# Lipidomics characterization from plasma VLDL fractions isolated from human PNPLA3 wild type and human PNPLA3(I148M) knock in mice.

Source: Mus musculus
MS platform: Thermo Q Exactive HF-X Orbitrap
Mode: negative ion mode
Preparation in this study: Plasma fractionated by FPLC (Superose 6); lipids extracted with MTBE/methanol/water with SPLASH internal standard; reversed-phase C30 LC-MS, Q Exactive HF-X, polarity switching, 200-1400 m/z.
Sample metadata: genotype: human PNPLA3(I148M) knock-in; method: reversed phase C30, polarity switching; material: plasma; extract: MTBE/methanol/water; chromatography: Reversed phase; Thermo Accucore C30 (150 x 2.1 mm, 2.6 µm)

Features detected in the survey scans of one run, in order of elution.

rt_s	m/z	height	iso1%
1488	486.4234	1.4e5	-
1488	253.0889	1.2e5	-
1488	315.1426	1.1e5	-
1488	399.9602	9.5e4	-
1488	365.1349	8.1e4	-
1488	402.9851	7.0e4	-
1489	852.9646	1.4e5	-
1489	427.1565	1.2e5	-
1489	317.9655	8.5e4	-
1489	556.8714	8.4e4	-
1489	390.8704	8.3e4	-
1490	269.1399	1.1e5	-
1490	570.8902	1.0e5	-
1490	579.5728	9.3e4	-
1490	249.0140	8.9e4	-
1490	544.9672	1.1e5	-
1490	653.6088	1.0e5	-
1490	457.1666	1.0e5	-
1490	808.7850	9.7e4	-
1490	375.1641	9.0e4	-
1491	490.8587	7.5e4	-
1492	919.9063	9.6e4	-
1492	506.8719	9.3e4	-
1492	371.1688	9.2e4	-
1492	458.3922	5.7e4	-
1493	514.9218	1.5e5	-
1493	258.1213	9.5e4	-
1493	400.1091	6.8e4	-
1494	262.0750	1.1e5	-
1494	384.0838	9.1e4	-
1494	250.1600	8.7e4	-
1494	203.0205	8.0e4	-
1495	467.9484	1.1e5	-
1495	383.3533	1.1e5	-
1495	267.0106	1.0e5	-
1497	315.0819	1.2e5	-
1497	230.0414	9.4e4	-
1497	574.8845	8.3e4	-
1497	521.9147	7.8e4	-
1498	341.1585	7.8e4	-
1498	496.4828	6.5e4	-
1499	331.1128	1.2e5	-
1499	426.9511	1.0e5	-
1499	593.5890	8.7e4	-
1500	313.0465	1.1e5	-
1501	752.7216	1.2e5	-
1501	736.5862	1.0e5	-
1501	458.8948	1.0e5	-
1501	253.0889	8.7e4	-
1501	221.1542	7.9e4	-
1501	213.0991	7.5e4	-
1501	440.4195	7.1e4	-
1501	470.9129	6.5e4	-
1502	702.5882	1.3e5	-
1502	456.8980	1.1e5	-
1502	227.1151	9.9e4	-
1502	494.9709	8.9e4	-
1502	249.2188	8.5e4	-
1503	208.0725	1.3e5	-
1503	836.8151	1.3e5	-
1503	492.8560	1.1e5	-
1503	262.9896	1.1e5	-
1503	399.9601	8.9e4	-
1504	236.9299	1.2e5	-
1504	250.9806	1.1e5	-
1504	710.6500	8.7e4	-
1505	315.0819	1.2e5	-
1505	243.0603	1.0e5	-
1505	201.1130	6.3e4	-
1506	743.5960	1.5e5	-
1506	542.4863	1.3e5	-
1506	863.8433	9.6e4	-
1506	225.8970	9.2e4	-
1506	257.9395	9.2e4	-
1506	231.0485	8.5e4	-
1506	276.1037	8.5e4	-
1506	494.8527	7.1e4	-
1507	455.1516	1.8e5	-
1507	247.0940	1.3e5	-
1507	593.5891	9.1e4	-
1507	585.5345	8.4e4	-
1507	339.2005	7.0e4	-
1508	724.6902	1.5e5	-
1508	358.0866	1.1e5	-
1508	808.7827	9.4e4	-
1508	756.9457	8.6e4	-
1508	485.1622	7.9e4	-
1508	267.0104	6.4e4	-
1509	249.1189	1.0e5	-
1509	919.9050	9.6e4	-
1509	309.1716	9.4e4	-
1510	550.8801	1.8e5	-
1510	514.4548	1.3e5	-
1510	273.1206	1.2e5	-
1510	719.5874	1.1e5	-
1510	572.8875	1.1e5	-
1510	594.9639	1.1e5	-
1510	468.4508	9.4e4	-
1510	892.8767	9.3e4	-
1511	586.8373	1.2e5	-
1511	400.1088	8.1e4	-
1511	484.9549	1.4e5	-
1511	482.9575	1.4e5	-
1511	539.5056	1.3e5	-
1511	506.8726	9.7e4	-
1511	371.1690	8.4e4	-
1511	467.9484	7.8e4	-
1511	472.9360	6.6e4	-
1512	482.4665	8.6e4	-
1512	606.8486	8.6e4	-
1512	213.0991	7.4e4	-
1513	224.9685	1.6e5	-
1513	544.9673	1.3e5	-
1513	262.0750	1.2e5	-
1513	486.9515	1.0e5	-
1513	557.5026	8.9e4	-
1513	384.0837	6.2e4	-
1513	399.1499	6.0e4	-
1514	250.9645	1.3e5	-
1514	514.9215	1.1e5	-
1514	542.4863	9.5e4	-
1514	250.1607	8.5e4	-
1514	247.7939	7.4e4	-
1515	241.0946	1.1e5	-
1515	300.0817	1.0e5	-
1515	428.1014	9.7e4	-
1515	588.8358	9.6e4	-
1515	286.1161	7.9e4	-
1516	327.0928	8.3e4	-
1516	385.1341	7.6e4	-
1517	248.7301	1.4e5	-
1517	303.1317	7.2e4	-
1517	618.8677	6.3e4	-
1518	257.1256	1.3e5	-
1518	249.2138	8.5e4	-
1518	253.0888	1.8e5	-
1518	314.1090	1.2e5	-
1518	285.9676	1.1e5	-
1518	246.1212	9.7e4	-
1518	275.1367	8.5e4	-
1519	357.1530	1.9e5	-
1519	353.9550	1.7e5	-
1519	304.1267	1.5e5	-
1519	245.1256	9.7e4	-
1519	202.9179	9.5e4	-
1519	334.8979	8.8e4	-
1519	219.1095	8.4e4	-
1519	355.1242	7.7e4	-
1519	365.1346	7.3e4	-
1519	384.1144	6.6e4	-
1519	401.9258	5.8e4	-
1520	229.9159	1.6e5	-
1520	266.9104	1.5e5	-
1520	356.1195	1.5e5	-
1520	381.1509	1.4e5	-
1520	311.0977	1.3e5	-
1520	200.9191	1.3e5	-
1520	345.1535	1.2e5	-
1520	287.1478	1.1e5	-
1520	318.1421	1.1e5	-
1520	248.1083	1.1e5	-
1520	216.1122	9.7e4	-
1520	213.0991	9.0e4	-
1520	382.1351	8.7e4	-
1520	412.8528	7.8e4	-
1520	288.1315	7.3e4	-
1520	430.9913	6.1e4	-
1521	347.1690	1.9e5	-
1521	367.9069	1.8e5	-
1521	514.8935	1.8e5	-
1521	258.1211	1.6e5	-
1521	400.9099	1.5e5	-
1521	363.0042	1.2e5	-
1521	255.1100	1.2e5	-
1521	385.9394	1.1e5	-
1521	402.8852	9.7e4	-
1521	430.8634	7.8e4	-
1521	327.1798	6.6e4	-
1522	446.9064	1.9e5	-
1522	411.1616	1.9e5	-
1522	439.8891	1.8e5	-
1522	295.0162	1.7e5	-
1522	344.1191	1.6e5	-
1522	315.1427	1.6e5	-
1522	429.1724	1.5e5	-
1522	325.1636	1.4e5	-
1522	385.1849	1.4e5	-
1522	339.1791	1.3e5	-
1522	413.1412	1.3e5	-
1522	498.9164	1.3e5	-
1522	387.1639	1.3e5	-
1522	441.1719	1.2e5	-
1522	396.8914	1.2e5	-
1522	439.2066	1.2e5	-
1522	536.8851	1.1e5	-
1522	401.1796	1.0e5	-
1522	311.1478	9.8e4	-
1522	507.8764	9.8e4	-
1522	356.1693	9.4e4	-
1522	235.9191	8.5e4	-
